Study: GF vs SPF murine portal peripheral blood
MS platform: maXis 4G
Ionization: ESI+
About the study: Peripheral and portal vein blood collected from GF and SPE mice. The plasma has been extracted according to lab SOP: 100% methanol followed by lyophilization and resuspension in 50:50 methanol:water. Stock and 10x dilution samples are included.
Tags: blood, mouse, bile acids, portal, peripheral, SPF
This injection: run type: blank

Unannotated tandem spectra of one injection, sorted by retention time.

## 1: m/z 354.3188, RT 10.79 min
#Product m/z  abundance [%]
75.0263  9
76.0261  13
77.0040  12
85.0470  12
89.0426  13
95.0161  18
97.0472  12
99.0640  28
103.0597  11
113.0789  25
117.0765  10
127.9807  10
131.0941  21
143.0838  9
147.0864  23
149.1322  13
176.9580  8
184.0707  7
191.1815  8
209.0263  10
224.1373  12
267.0504  6
296.2613  14
311.1744  9
313.2030  11
313.2954  53
314.2902  14
319.1542  10
331.3011  100
332.2523  8
332.3058  43
334.3149  8
339.2964  12
349.3276  13
350.3318  16
354.3159  62

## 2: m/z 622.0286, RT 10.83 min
#Product m/z  abundance [%]
89.0580  4
101.0445  3
105.0713  5
168.9706  3
184.0723  10
189.9420  3
193.1032  3
227.9252  6
228.9088  5
245.9348  4
263.9448  4
269.9342  9
274.9423  3
287.9485  5
288.9316  6
289.9412  6
290.9258  5
291.9358  4
309.9547  6
313.9413  3
330.9353  6
331.9572  3
337.2224  4
341.3024  3
349.2047  3
349.9697  4
350.6586  3
350.9519  3
351.9669  4
393.9705  7
457.9813  3
477.9832  5
487.2851  4
540.0050  15
560.0111  3
622.0292  100

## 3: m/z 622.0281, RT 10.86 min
#Product m/z  abundance [%]
113.0608  3
123.0107  3
125.9949  5
128.9579  3
132.0900  3
164.9566  2
167.9405  3
184.0736  22
209.9570  3
210.9180  6
212.9175  5
228.9062  5
243.9401  3
245.9353  8
247.9316  8
252.9194  3
287.9431  5
289.9948  3
291.9395  4
303.2332  3
310.0081  3
311.9416  3
319.1439  3
332.9418  5
392.2059  3
393.9680  3
404.2150  3
413.9773  3
456.0007  3
478.0372  3
540.0169  7
596.5147  3
604.6202  4
610.3362  3
619.4219  5
622.0296  100

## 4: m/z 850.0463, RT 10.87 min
#Product m/z  abundance [%]
124.9991  11
184.0748  100
185.0775  7
238.9624  5
245.9330  5
808.0019  23
808.9926  10
809.0356  8
850.0522  5

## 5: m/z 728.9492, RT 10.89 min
#Product m/z  abundance [%]
138.0561  5
144.0661  6
184.0735  100
185.0769  5
186.0761  12
204.0868  7
264.2690  21
265.2698  5
589.5507  4
685.4373  8

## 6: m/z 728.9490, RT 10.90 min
#Product m/z  abundance [%]
125.0017  12
126.0593  7
144.0653  6
184.0741  100
186.0766  8
204.0874  19
215.0542  4
264.2661  20
265.2715  10
290.0830  11
604.6011  7
685.4402  12
686.4365  5

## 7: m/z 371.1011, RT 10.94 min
#Product m/z  abundance [%]
91.0581  14
99.0462  7
101.0609  7
113.1317  4
123.0411  7
149.0397  6
165.0660  9
167.0549  5
169.0349  4
180.9689  7
181.0834  6
225.0395  6
250.9630  4
250.9932  6
266.9991  12
268.0044  5
268.9780  17
270.9760  6
281.0527  9
285.0148  17
286.0151  5
299.0601  28
300.0623  6
354.7866  7
355.0669  100
356.0765  10
358.0682  7
369.1261  6
371.1002  12

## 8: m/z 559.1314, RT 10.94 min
#Product m/z  abundance [%]
125.0973  5
126.0265  3
130.9326  3
134.0620  4
136.1194  3
169.0678  3
184.0747  6
198.9537  3
208.0268  4
213.9415  4
223.0673  7
225.0492  6
229.0634  4
283.0466  5
283.1821  7
285.0078  4
286.0133  3
300.0576  4
319.1931  3
337.2021  6
340.8474  5
343.9801  3
358.0780  6
359.0659  3
372.1202  5
373.1023  9
376.1454  3
423.2386  4
429.2509  3
436.3242  3
496.3783  7
527.8645  4
556.2474  5
556.2920  4
557.3427  5
559.1334  100

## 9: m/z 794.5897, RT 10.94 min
#Product m/z  abundance [%]
125.0002  7
146.9810  5
184.0739  100
185.0767  10
794.5917  10

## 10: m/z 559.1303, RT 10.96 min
#Product m/z  abundance [%]
85.1024  4
97.1018  5
168.9231  5
192.0172  6
208.0286  4
223.0627  7
224.0669  9
225.0516  5
261.2156  4
277.0818  4
283.0233  5
283.0569  4
285.0305  5
286.9977  4
301.0583  4
313.2762  4
345.2388  5
365.1391  6
373.1042  6
377.0177  7
377.2491  4
402.4061  4
407.3418  4
411.1339  5
426.9123  4
427.8266  5
428.4773  3
476.3093  3
506.3588  4
522.1502  4
528.5206  5
543.4443  4
556.4063  5
557.0472  5
557.2972  4
559.1266  100

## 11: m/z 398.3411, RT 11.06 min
#Product m/z  abundance [%]
85.1035  18
86.0973  10
114.0879  14
121.1038  12
125.0604  9
136.9356  7
153.0578  14
170.0901  5
184.0732  100
184.1712  7
191.0036  10
196.1357  16
199.0007  9
209.0802  9
235.0932  7
250.2543  12
263.2419  7
264.2700  67
265.2711  10
316.1598  10
316.2111  6
319.2017  6
334.1896  6
337.1408  9
337.2048  15
338.2001  8
340.2176  8
355.2078  10
366.3853  10
371.2089  9
378.7794  10
379.3051  7
384.2336  12
392.3379  9
398.3454  27

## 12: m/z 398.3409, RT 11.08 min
#Product m/z  abundance [%]
98.1048  8
125.0000  26
137.0588  10
145.9412  12
178.0871  9
184.0725  100
191.0020  11
191.0714  10
198.2211  10
202.1220  8
209.1209  9
223.0928  14
239.1623  7
240.9790  7
253.1006  6
264.2700  48
265.2697  12
298.2419  7
302.1912  6
320.9850  6
323.7157  11
337.1628  9
337.2012  26
338.3360  5
343.1878  9
353.6676  9
355.2164  7
377.2825  10
379.7757  8
381.1456  6
396.2028  8
396.4044  12
